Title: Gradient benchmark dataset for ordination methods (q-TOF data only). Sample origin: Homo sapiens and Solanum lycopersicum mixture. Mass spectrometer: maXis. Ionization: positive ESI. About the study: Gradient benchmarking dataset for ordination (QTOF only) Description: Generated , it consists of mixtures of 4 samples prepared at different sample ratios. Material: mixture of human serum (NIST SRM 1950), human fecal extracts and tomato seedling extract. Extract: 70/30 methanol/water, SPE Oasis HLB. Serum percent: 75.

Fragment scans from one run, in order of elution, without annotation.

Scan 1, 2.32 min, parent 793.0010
110.0714 46;
155.0846 12;
213.0889 10;
263.1389 100;
264.1423 16;
310.1404 18;
311.1357 10;
443.2053 10;
464.2144 14;
492.2184 10

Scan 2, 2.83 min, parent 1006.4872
110.0727 34;
155.0816 15;
263.1375 100;
264.1431 15;
367.2352 45;
395.2304 39;
563.2808 23;
808.8807 14;
809.3887 21;
1006.5010 37

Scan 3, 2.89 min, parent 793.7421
183.1485 32;
185.0525 24;
185.0905 19;
211.1409 30;
213.0879 100;
231.0606 29;
284.1246 46;
339.2030 44;
514.1774 27;
763.9163 20

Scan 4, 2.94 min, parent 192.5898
107.0516 56;
113.1119 23;
135.0455 99;
139.0519 84;
140.0519 21;
178.0665 37;
179.0749 56;
183.0252 100;
184.0250 41;
187.0289 40

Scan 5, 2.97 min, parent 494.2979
128.0709 26;
147.1136 5;
161.1312 6;
229.0758 14;
247.0825 8;
299.2339 6;
337.1968 6;
474.3572 100;
475.3635 40;
476.3675 13

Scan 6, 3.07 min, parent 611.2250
239.1209 4;
263.1188 7;
291.1164 26;
292.1116 9;
344.1691 11;
449.1709 100;
450.1686 18;
451.1736 5;
468.2554 5;
594.3332 5

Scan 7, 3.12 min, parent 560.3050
89.0547 4;
102.0368 5;
133.0864 8;
177.1105 6;
179.1149 5;
215.0556 5;
283.1687 6;
377.1317 4;
558.3226 15;
558.3820 100

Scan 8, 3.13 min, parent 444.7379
98.0973 17;
110.0707 13;
136.0720 16;
321.2047 12;
331.1258 12;
342.2287 12;
396.3282 18;
398.3430 100;
399.3561 27;
426.3078 12

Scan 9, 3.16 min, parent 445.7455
85.0281 4;
98.0959 8;
163.1086 2;
202.0443 2;
380.3353 2;
398.3409 100;
399.3465 39;
400.3465 7;
430.3311 20;
445.7482 54

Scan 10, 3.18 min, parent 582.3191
133.0848 14;
144.0807 8;
177.1135 13;
221.1366 8;
331.0190 7;
339.2155 6;
558.0076 8;
579.4128 19;
580.4116 8;
582.3237 100

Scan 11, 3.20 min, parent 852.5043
850.4935 15;
852.5093 100

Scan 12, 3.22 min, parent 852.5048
850.4949 4;
852.5098 100

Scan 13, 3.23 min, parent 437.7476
98.0947 45;
138.0942 39;
201.0101 29;
275.0371 28;
321.2218 33;
339.2214 51;
380.3390 38;
398.3459 100;
399.3444 97;
437.7462 55

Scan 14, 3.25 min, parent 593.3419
133.0841 40;
177.1147 32;
316.1165 27;
343.1655 28;
344.1728 21;
345.1778 74;
346.1857 15;
468.2493 100;
469.2559 31;
470.2674 35

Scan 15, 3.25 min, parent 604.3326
89.0575 10;
133.0856 12;
177.1122 16;
321.2097 9;
337.2110 14;
338.2103 9;
339.2263 29;
340.2235 8;
601.8301 9;
604.3350 100

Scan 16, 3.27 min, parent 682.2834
147.0444 10;
177.0541 4;
179.0695 13;
207.0642 25;
208.0688 4;
221.0808 100;
222.0832 12;
403.1421 3;
623.2109 7;
682.2877 5

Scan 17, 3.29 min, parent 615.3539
89.0582 28;
133.0860 97;
177.1130 100;
199.0917 11;
221.1382 28;
222.1436 9;
335.1676 9;
479.2560 10;
507.2788 11;
613.3366 10

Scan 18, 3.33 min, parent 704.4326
470.0894 16;
478.2365 18;
622.0235 20;
643.9481 17;
644.0110 93;
704.4428 100

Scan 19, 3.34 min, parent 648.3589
133.0857 9;
144.0756 4;
177.1147 8;
188.1036 4;
199.0960 2;
221.1304 3;
645.3514 4;
645.8600 5;
646.3603 3;
648.3628 100

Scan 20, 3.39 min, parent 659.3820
89.0614 34;
133.0853 99;
144.0766 22;
166.0868 19;
177.1130 100;
221.1386 37;
222.1409 11;
287.1514 13;
309.1904 11;
602.0123 13

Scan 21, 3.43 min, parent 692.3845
89.0607 2;
133.0864 8;
144.0784 3;
177.1139 8;
221.1365 4;
222.1434 3;
602.0256 3;
689.3792 3;
689.8796 2;
692.3879 100

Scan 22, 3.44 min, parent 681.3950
89.0584 21;
133.0851 100;
177.1116 90;
178.1183 11;
221.0833 13;
221.1400 45;
222.1425 9;
243.1185 10;
283.1713 11;
287.1435 14

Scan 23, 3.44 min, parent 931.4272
219.1530 28;
222.1111 29;
293.1836 22;
439.2711 17;
457.2896 14;
621.3281 36;
622.3303 15;
639.3453 46;
640.3415 26;
931.4332 100

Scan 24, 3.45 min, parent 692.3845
89.0612 2;
133.0847 8;
144.0772 5;
177.1135 7;
540.0094 4;
602.0273 5;
689.3762 4;
689.8852 3;
690.3856 3;
692.3871 100

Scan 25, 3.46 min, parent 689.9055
89.0582 14;
133.0869 100;
134.0898 20;
144.0752 24;
177.1129 54;
178.1130 17;
221.1393 25;
540.0133 33;
602.0282 36;
611.3186 15

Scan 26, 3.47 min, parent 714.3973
89.0589 8;
133.0865 13;
144.0787 5;
166.0929 4;
177.1130 11;
221.1362 6;
251.0895 8;
622.0385 5;
711.3962 7;
714.4017 100

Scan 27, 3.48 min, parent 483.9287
133.0857 39;
177.1109 50;
189.0470 37;
207.0549 52;
233.0741 43;
251.0800 100;
277.0945 77;
321.1241 37;
481.9261 39;
483.9254 64

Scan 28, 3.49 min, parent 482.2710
133.0864 85;
174.0702 42;
177.1110 63;
207.0513 47;
221.1392 41;
233.0698 86;
240.1136 32;
251.0809 59;
277.0940 100;
321.1256 33

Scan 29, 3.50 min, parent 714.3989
89.0586 4;
133.0853 8;
144.0752 5;
166.0895 3;
173.1293 2;
177.1119 6;
221.1365 3;
251.0948 4;
711.4022 3;
714.4023 100

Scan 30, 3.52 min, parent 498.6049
133.0862 90;
177.1113 100;
196.0879 45;
207.0536 58;
233.0703 45;
251.0799 63;
277.0974 51;
321.1289 35;
496.6016 65;
498.6088 91

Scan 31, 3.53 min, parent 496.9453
133.0854 78;
174.0739 41;
177.1121 100;
189.0427 39;
207.0517 43;
218.1015 42;
221.1382 36;
233.0712 75;
251.0799 69;
277.0931 54

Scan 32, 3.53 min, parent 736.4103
89.0596 3;
133.0853 7;
144.0781 3;
166.0899 3;
177.1125 9;
210.1193 2;
733.4030 3;
733.9114 3;
734.4113 2;
736.4146 100

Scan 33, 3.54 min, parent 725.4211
87.0426 14;
89.0566 23;
131.0697 14;
133.0856 86;
144.0771 10;
175.0942 15;
177.1114 100;
178.1131 16;
221.1363 18;
283.1696 11

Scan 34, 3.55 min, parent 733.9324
89.0576 23;
131.0730 12;
133.0846 100;
177.1112 99;
188.1014 30;
221.1384 26;
222.1462 15;
265.1650 15;
622.0435 17;
655.3492 12

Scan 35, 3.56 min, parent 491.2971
87.0428 8;
89.0602 48;
102.0677 14;
115.0734 6;
131.0746 6;
133.0853 100;
159.0995 12;
177.1120 26;
178.1149 12;
391.1905 6

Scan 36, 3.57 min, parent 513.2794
133.0858 33;
144.0773 16;
177.1124 39;
207.0543 25;
233.0696 22;
251.0815 18;
277.0947 19;
511.2744 35;
511.6077 38;
513.2831 100

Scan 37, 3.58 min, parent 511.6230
133.0853 100;
144.0768 35;
174.0762 29;
177.1120 97;
207.0561 28;
218.1013 28;
221.1378 27;
233.0688 31;
251.0788 36;
277.0992 46

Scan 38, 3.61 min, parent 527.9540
133.0851 35;
144.0772 13;
177.1126 35;
221.1370 14;
233.0686 14;
251.0803 13;
277.0946 15;
525.9512 46;
526.2888 41;
527.9570 100

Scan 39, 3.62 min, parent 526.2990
89.0592 31;
133.0847 100;
144.0769 41;
166.0890 34;
177.1103 78;
207.0536 40;
218.0981 43;
221.1364 45;
233.0714 46;
277.0968 47

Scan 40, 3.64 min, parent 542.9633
89.0611 14;
133.0856 33;
144.0777 17;
166.0920 15;
177.1118 30;
233.0688 15;
540.6272 42;
540.9599 40;
541.2982 23;
542.9653 100

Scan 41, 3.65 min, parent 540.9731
89.0585 29;
133.0852 100;
144.0764 38;
166.0898 38;
177.1127 93;
188.1049 41;
221.1378 27;
233.0708 38;
251.0801 35;
277.0929 27

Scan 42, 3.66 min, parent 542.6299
89.0603 14;
133.0865 42;
144.0780 15;
166.0911 12;
177.1126 34;
233.0714 13;
251.0788 14;
540.6296 35;
540.9615 37;
542.6316 100

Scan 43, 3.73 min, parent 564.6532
89.0587 17;
133.0863 100;
144.0770 24;
174.0701 11;
177.1126 87;
188.1029 20;
221.1398 43;
243.1206 16;
277.0945 10;
375.1944 11

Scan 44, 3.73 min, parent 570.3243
89.0613 26;
133.0847 100;
144.0754 53;
177.1110 86;
188.1035 38;
221.1409 36;
233.0725 19;
277.1004 24;
331.1714 20;
570.3160 67

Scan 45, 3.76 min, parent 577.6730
89.0592 29;
133.0867 100;
144.0779 18;
166.0906 18;
177.1121 95;
188.1018 22;
199.0956 11;
221.1384 34;
243.1215 12;
569.3208 12

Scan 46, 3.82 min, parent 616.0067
133.0843 21;
166.0907 15;
177.1117 43;
188.1041 21;
210.1163 12;
221.1389 14;
233.0730 11;
614.0104 19;
614.3395 24;
616.0061 100

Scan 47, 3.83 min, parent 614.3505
89.0594 29;
133.0854 90;
144.0771 37;
166.0897 61;
177.1110 100;
188.1046 50;
221.1384 22;
232.1275 21;
287.1487 23;
614.3432 57

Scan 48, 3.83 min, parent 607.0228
133.0848 100;
144.0765 15;
166.0883 10;
177.1106 73;
210.1184 18;
221.1368 22;
357.1785 11;
358.1952 13;
481.2626 12;
569.3139 14

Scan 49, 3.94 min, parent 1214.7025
126.0533 9;
167.0313 10;
179.0334 9;
186.0767 23;
197.0452 13;
204.0870 40;
217.0831 18;
274.0917 100;
275.0940 15;
292.1040 34

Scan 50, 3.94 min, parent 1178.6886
144.0662 20;
186.0765 50;
189.0853 21;
197.0437 16;
204.0863 53;
217.0818 31;
274.0939 100;
275.0958 21;
288.1162 18;
292.1020 33

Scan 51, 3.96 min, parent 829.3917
250.1543 100;
251.1551 9;
293.1287 12;
310.1900 10;
338.1851 15;
356.1996 13;
474.2244 7;
723.3733 8;
724.3463 7;
829.3915 20

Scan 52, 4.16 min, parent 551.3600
166.0874 4;
299.1740 9;
300.1839 39;
301.1917 79;
302.1926 15;
425.2762 4;
426.2746 100;
427.2752 17;
549.3458 6;
551.3557 40

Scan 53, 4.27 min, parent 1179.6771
187.1477 29;
201.1645 37;
391.2987 40;
409.3101 36;
419.2911 26;
435.2875 31;
437.3065 100;
453.2995 50;
455.3175 95;
481.2974 53

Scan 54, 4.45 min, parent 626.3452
414.2985 5;
477.9898 3;
478.9909 4;
540.0029 4;
541.0102 11;
542.0048 3;
559.0261 5;
622.0253 4;
623.0334 100;
624.0330 31

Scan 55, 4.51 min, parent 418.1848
119.0493 7;
130.0653 17;
131.0719 7;
161.1319 4;
242.1170 4;
244.0955 100;
245.0986 20;
274.1018 4;
289.1275 46;
290.1321 11

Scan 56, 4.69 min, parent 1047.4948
295.1000 11;
297.2166 9;
315.2345 19;
316.2369 10;
411.2919 9;
412.2877 9;
429.2984 100;
430.3022 23;
477.2860 10;
591.3573 15

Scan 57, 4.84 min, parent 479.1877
189.0815 15;
256.1242 11;
258.1396 100;
270.1404 40;
272.1550 46;
282.1413 13;
300.1500 58;
378.1275 12;
404.1958 23;
422.1533 11

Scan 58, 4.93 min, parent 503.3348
105.0694 6;
245.2249 8;
255.1844 100;
256.1910 21;
313.1565 8;
321.2052 6;
354.1164 7;
378.2648 6;
379.2292 6;
379.2587 6

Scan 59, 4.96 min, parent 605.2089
126.0938 6;
315.0501 17;
316.0435 5;
317.0558 5;
321.2097 12;
339.2216 7;
421.1313 6;
480.1278 100;
481.1346 43;
603.2075 7

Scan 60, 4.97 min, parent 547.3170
255.1478 35;
256.1540 8;
271.1432 4;
422.2418 100;
423.2470 29;
424.2515 4

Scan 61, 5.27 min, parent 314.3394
110.0686 5;
174.1850 11;
184.2099 5;
186.2224 15;
187.0720 8;
314.3441 100

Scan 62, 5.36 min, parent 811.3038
181.0896 8;
237.1105 5;
349.1947 5;
409.1616 34;
410.1693 9;
425.1347 100;
426.1400 38;
427.1399 15;
428.1339 5;
429.2152 5

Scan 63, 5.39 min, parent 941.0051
129.1033 10;
187.1073 100;
188.1103 18;
209.0917 8;
298.1483 7;
316.1491 6;
428.2634 5;
488.2752 11;
489.2821 7;
494.2843 9

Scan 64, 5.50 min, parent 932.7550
86.0980 8;
102.0505 6;
115.0538 6;
129.1049 10;
187.1074 100;
188.1124 8;
209.0904 11;
298.1432 13;
316.1547 9;
499.2871 11

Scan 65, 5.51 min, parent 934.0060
84.0818 9;
129.0996 9;
181.0977 7;
187.1083 100;
188.1147 7;
209.0957 16;
242.1881 7;
298.1424 12;
316.1523 7;
479.1803 7

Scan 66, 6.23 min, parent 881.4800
184.0733 3;
299.2491 5;
331.2262 5;
391.2628 3;
437.1948 100;
437.2891 5;
438.1970 26;
445.2920 17;
446.2972 7;
448.2518 3

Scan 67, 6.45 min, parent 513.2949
104.1066 50;
146.9832 20;
184.0750 17;
236.0932 6;
240.1014 10;
311.2571 24;
413.2021 6;
447.1817 9;
457.2322 100;
476.3156 10

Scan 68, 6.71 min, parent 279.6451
104.1094 36;
124.9986 65;
136.9293 36;
154.9390 32;
162.9450 32;
172.9528 45;
181.0270 27;
184.0723 100;
198.9660 43;
216.9786 29

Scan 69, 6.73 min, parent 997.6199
104.1035 2;
184.0733 100;
185.0756 6;
502.3340 2;
520.3398 41;
521.3445 11;
542.3208 3

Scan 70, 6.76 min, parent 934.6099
146.9817 17;
184.0730 6;
337.2738 8;
483.2472 56;
484.2459 12;
539.3128 6;
542.3201 100;
543.3248 27;
544.3366 4;
613.3021 4

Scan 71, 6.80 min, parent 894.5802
216.0626 15;
269.2246 14;
287.2379 14;
330.2786 17;
361.2741 100;
362.2785 28;
484.2849 24;
485.2836 12;
502.2914 99;
503.2919 29

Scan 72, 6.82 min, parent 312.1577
103.0534 7;
131.0490 8;
141.0704 100;
142.0740 16;
169.0638 99;
170.0655 9;
197.0598 33;
199.0751 24;
227.0671 42;
228.0764 6

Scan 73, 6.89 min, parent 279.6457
104.1068 40;
112.9899 28;
125.0000 26;
136.9314 28;
154.9414 15;
162.9468 20;
180.9574 18;
184.0728 100;
198.9680 27;
216.9780 27

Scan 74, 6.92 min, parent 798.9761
104.1068 100;
184.0737 16;
337.2730 6;
473.2004 7;
483.2464 27;
484.2519 6;
502.3287 15;
503.3323 5;
520.3380 9;
542.3211 19

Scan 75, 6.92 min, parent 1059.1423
104.1066 39;
184.0740 4;
483.2478 43;
484.2511 7;
520.3397 8;
534.3542 7;
539.3130 3;
542.3209 100;
543.3259 20;
544.3316 4

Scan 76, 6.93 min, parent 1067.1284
104.1063 36;
184.0735 45;
483.2493 7;
502.3329 9;
520.3394 100;
521.3431 37;
542.3208 10;
543.3250 9;
544.3398 35;
545.3429 15

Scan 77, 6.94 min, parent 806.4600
104.1064 44;
184.0733 100;
378.9897 14;
483.2479 18;
502.3253 13;
520.3358 46;
521.3354 13;
542.3267 9;
574.2676 7;
697.2523 7

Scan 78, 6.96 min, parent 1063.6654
104.1064 29;
184.0735 61;
483.2474 9;
520.3389 100;
521.3428 28;
526.3288 6;
542.3210 16;
544.3383 100;
545.3414 29;
1063.6725 15

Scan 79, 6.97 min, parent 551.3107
104.1065 100;
184.0719 86;
240.0985 25;
337.2000 24;
343.1928 18;
473.1982 25;
479.1836 20;
502.2645 11;
502.3313 15;
526.3243 20

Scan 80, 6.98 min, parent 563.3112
104.1065 54;
146.9803 23;
184.0739 25;
343.1923 12;
361.2735 6;
479.1834 5;
497.1952 5;
507.2480 100;
508.2536 8;
526.3312 7

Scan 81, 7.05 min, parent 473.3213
145.1004 9;
165.0934 13;
173.1311 9;
178.0509 11;
196.0601 27;
201.1626 8;
313.2716 20;
314.2802 7;
433.2322 41;
473.3235 100

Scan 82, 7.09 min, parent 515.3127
104.1060 9;
136.0619 4;
146.9817 72;
184.0733 10;
239.2370 4;
240.0994 18;
257.2468 9;
313.2725 100;
314.2775 6;
459.2456 48

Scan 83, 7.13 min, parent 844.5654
104.1081 4;
146.9816 27;
184.0724 15;
313.2758 21;
459.2485 73;
460.2513 19;
496.3430 4;
518.3207 100;
519.3267 26;
520.3340 6

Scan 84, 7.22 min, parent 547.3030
125.0010 4;
184.0729 100;
185.0762 4;
492.3109 6;
493.3159 3;
532.3016 11

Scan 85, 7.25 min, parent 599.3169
95.0861 10;
97.0994 4;
155.0097 21;
261.0356 4;
265.2543 10;
337.2059 6;
339.2868 100;
340.2154 4;
340.2920 25;
597.3267 4

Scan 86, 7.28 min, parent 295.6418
184.0735 14;
188.9211 14;
196.9307 10;
202.9379 14;
214.9410 33;
237.9913 32;
256.0024 100;
258.0063 14;
272.9901 18;
274.0135 16

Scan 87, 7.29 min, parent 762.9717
104.1066 100;
105.1104 8;
184.0744 23;
313.2744 10;
459.2471 34;
478.3288 18;
496.3433 11;
515.3115 7;
518.3212 25;
519.3264 7

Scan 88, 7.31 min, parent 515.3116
104.1065 44;
146.9815 17;
184.0724 8;
216.9786 4;
313.2731 28;
449.1971 4;
459.2468 100;
460.2510 4;
478.3294 13;
479.3333 4

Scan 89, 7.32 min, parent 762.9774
104.1064 100;
105.1099 7;
184.0731 17;
313.2708 8;
459.2498 27;
460.2491 5;
478.3293 15;
496.3390 7;
515.3138 7;
518.3218 21

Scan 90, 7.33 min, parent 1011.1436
104.1066 39;
459.2468 40;
460.2517 6;
496.3368 5;
510.3550 7;
515.3157 3;
518.3209 100;
519.3242 17;
762.9839 3;
1011.1531 3

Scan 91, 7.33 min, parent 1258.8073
104.1067 100;
459.2486 16;
496.3404 27;
510.3538 21;
518.3203 68;
519.3224 16;
1010.6503 18;
1011.1515 21;
1011.6487 12;
1013.6568 18

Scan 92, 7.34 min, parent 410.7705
104.1057 21;
184.0735 100;
185.0756 12;
192.9565 11;
228.9765 18;
240.0988 23;
267.1623 30;
295.1934 16;
313.2061 13;
331.2165 11

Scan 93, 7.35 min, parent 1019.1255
104.1076 30;
184.0727 26;
459.2485 7;
460.2516 6;
478.3313 7;
496.3384 100;
497.3429 28;
518.3210 14;
519.3290 10;
520.3304 11

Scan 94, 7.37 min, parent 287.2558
95.0860 26;
104.1076 64;
131.0007 19;
135.1146 18;
136.9319 42;
162.9453 18;
172.9511 18;
184.0730 100;
198.9665 35;
216.9802 37

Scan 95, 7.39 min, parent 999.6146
187.1490 40;
201.1637 37;
203.1772 25;
235.1333 73;
391.2991 40;
409.3068 27;
437.3067 100;
453.2979 22;
455.3149 29;
481.2951 30

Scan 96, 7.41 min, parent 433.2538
98.9721 7;
145.0557 8;
165.0873 10;
184.0749 33;
240.1036 10;
331.2236 24;
345.2090 8;
355.2234 8;
373.2295 11;
433.2581 100

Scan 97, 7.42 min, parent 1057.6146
104.1059 45;
184.0714 7;
424.2952 6;
459.2465 8;
496.3337 11;
518.3214 15;
519.3184 6;
541.3165 10;
546.3621 8;
1057.6219 100

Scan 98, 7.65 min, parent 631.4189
317.1794 25;
318.1816 6;
319.2229 2;
335.1877 100;
336.1595 3;
336.1928 16;
337.1436 3;
337.1900 2;
353.1985 23;
354.2032 5

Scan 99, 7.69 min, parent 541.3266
104.1069 44;
146.9820 21;
184.0722 9;
240.0967 4;
339.2249 4;
339.2884 25;
475.2127 5;
485.2639 100;
486.2650 7;
504.3438 11

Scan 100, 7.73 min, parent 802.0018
104.1070 100;
184.0711 34;
240.0960 9;
485.2633 34;
486.2715 8;
504.3428 16;
505.3463 9;
522.3553 30;
544.3348 33;
545.3488 8
